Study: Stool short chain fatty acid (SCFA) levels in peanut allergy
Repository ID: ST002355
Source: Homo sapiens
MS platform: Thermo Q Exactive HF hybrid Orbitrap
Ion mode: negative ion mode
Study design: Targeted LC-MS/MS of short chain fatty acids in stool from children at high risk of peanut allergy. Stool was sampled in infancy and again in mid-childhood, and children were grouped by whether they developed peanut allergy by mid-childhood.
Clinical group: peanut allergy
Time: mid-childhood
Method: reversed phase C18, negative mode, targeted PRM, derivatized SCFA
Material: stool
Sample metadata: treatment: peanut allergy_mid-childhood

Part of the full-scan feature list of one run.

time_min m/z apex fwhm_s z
9.91 338.0761 7.2e4 4 1
9.92 371.1536 1.0e5 8 1
9.98 341.1431 3.7e4 5 1
9.98 299.1600 2.8e4 5 -
10.01 229.1444 1.6e5 4 1
10.02 251.1264 2.8e4 3 1
10.03 329.1760 3.9e4 3 1
10.04 188.9509 3.2e4 12 -
10.12 443.0960 5.3e4 2 1
10.12 340.8238 3.1e4 4 -
10.13 305.1184 4.2e4 2 1
10.14 200.0227 1.0e5 3 1
10.14 164.0457 1.1e6 4 1
10.14 355.1587 1.4e5 5 1
10.14 210.0516 9.3e4 4 1
10.14 299.1599 3.0e4 2 -
10.16 379.0799 6.6e4 3 1
10.17 265.1481 2.7e5 17 -
10.17 215.0095 4.2e4 3 -
10.19 325.1660 1.4e5 3 1
10.19 266.1514 3.7e4 18 -
10.20 299.1600 3.2e4 4 -
10.24 297.1531 2.8e6 54 1
10.24 433.1281 6.1e4 53 1
10.25 206.0567 3.7e4 3 -
10.27 365.1406 2.9e5 54 1
10.28 299.1488 1.3e5 53 -
10.28 381.1357 3.4e4 4 1
10.28 420.1571 3.1e4 3 1
10.28 313.1482 3.2e5 5 1
10.29 355.1119 3.7e4 49 -
10.30 216.9655 1.5e6 3 1
10.32 299.1601 3.4e4 11 -
10.35 355.1952 6.8e4 14 -
10.35 323.1152 2.9e4 3 1
10.35 357.1381 5.8e4 12 1
10.36 329.1760 4.1e5 3 1
10.36 397.1635 1.9e5 3 1
10.37 375.1816 1.7e5 3 1
10.37 465.1510 5.0e4 3 1
10.41 299.1601 2.8e4 15 -
10.42 486.2362 8.8e4 3 1
10.42 440.2307 6.1e4 3 1
10.48 243.1601 3.3e4 3 -
10.49 334.1208 3.0e4 3 -
10.56 325.1482 2.5e5 7 -
10.57 369.1379 3.2e4 5 1
10.57 326.1515 4.5e4 7 -
10.59 313.1482 1.4e6 4 1
10.59 449.1233 2.9e4 4 1
10.60 381.1357 1.4e5 4 1
10.63 250.1197 7.2e4 3 1
10.65 283.1011 4.8e5 4 -
10.65 227.1286 2.8e4 4 -
10.65 351.0886 4.6e4 4 -
10.66 495.3180 3.1e4 13 -
10.69 284.1042 1.7e6 3 1
10.69 381.1319 8.1e4 3 1
10.69 380.9950 3.7e4 3 -
10.69 313.1449 2.4e5 3 1
10.69 320.0809 1.4e5 3 1
10.69 359.1503 6.8e4 3 1
10.69 352.0918 2.9e4 4 1
10.70 347.0999 1.9e5 3 1
10.70 311.1326 5.3e4 14 -
10.70 309.1710 8.7e4 4 1
10.70 261.1889 3.7e4 3 1
10.74 194.9237 6.2e4 74 -
10.75 208.0724 4.8e4 4 1
10.76 211.0972 4.6e4 4 -
10.78 314.1190 4.1e4 4 -
10.78 298.1564 1.4e5 3 -
10.79 250.1196 6.4e6 3 1
10.79 286.0966 4.3e5 3 1
10.79 296.1253 8.7e4 3 1
10.79 251.1170 6.4e4 3 1
10.79 318.1072 4.3e4 3 1
10.79 313.1157 3.2e5 4 -
10.79 347.0105 8.2e4 4 1
10.82 357.1744 6.7e4 5 1
10.82 216.9655 1.2e5 3 1
10.82 199.0760 5.5e4 3 1
10.87 374.2088 5.1e4 3 1
10.88 236.0675 8.4e4 3 1
10.88 193.0864 5.0e4 2 1
10.90 170.9435 6.2e4 4 -
10.90 193.0864 5.6e4 2 1
10.90 187.1333 2.8e4 4 -
10.95 345.1708 9.0e4 3 1
10.95 391.1766 6.0e4 2 1
10.95 413.1585 3.0e4 3 1
10.96 170.9434 5.8e4 2 -
10.96 243.1601 1.9e5 3 1
10.96 265.1423 3.7e4 3 1
